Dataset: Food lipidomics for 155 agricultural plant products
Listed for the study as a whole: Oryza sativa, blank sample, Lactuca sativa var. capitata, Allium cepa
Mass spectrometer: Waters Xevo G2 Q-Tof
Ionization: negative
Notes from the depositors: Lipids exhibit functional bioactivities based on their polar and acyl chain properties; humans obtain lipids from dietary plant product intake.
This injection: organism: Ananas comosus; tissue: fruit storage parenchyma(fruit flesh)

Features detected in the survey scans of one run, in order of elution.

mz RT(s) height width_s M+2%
158.973 779 2.8e2 3 -
399.932 779 2.3e2 3 -
130.967 780 2.8e2 3 -
695.466 780 2.5e2 2 -
669.462 780 5.0e2 3 -
699.502 780 2.4e2 4 -
106.041 781 3.7e2 1 -
189.859 781 3.4e2 3 -
318.717 781 1.9e2 1 -
322.713 781 6.6e2 2 -
133.014 781 4.7e2 2 -
107.023 781 2.4e2 2 -
160.841 782 4.1e2 5 -
304.917 782 2.8e2 3 -
671.467 782 2.0e2 2 -
162.840 782 2.8e2 2 -
324.720 782 2.5e2 3 -
696.465 782 2.4e2 3 -
191.012 782 3.6e2 2 -
221.839 782 3.6e2 3 -
146.966 783 5.4e2 3 -
158.973 783 4.5e2 2 -
257.821 783 3.2e2 4 -
673.474 783 2.7e2 2 -
160.846 783 2.7e2 1 -
187.863 783 4.1e2 2 -
142.883 783 3.9e2 4 -
169.878 783 2.2e2 4 -
255.823 783 2.1e2 3 -
297.873 784 3.1e2 2 -
210.949 784 5.8e2 1 -
188.969 784 2.1e2 4 -
143.868 785 4.4e2 2 -
107.025 785 3.3e2 2 -
130.964 785 3.3e2 3 -
134.867 785 2.2e2 3 -
137.009 786 1.9e2 1 -
160.842 786 3.6e2 3 -
673.485 786 2.3e2 3 -
221.844 787 5.4e2 3 -
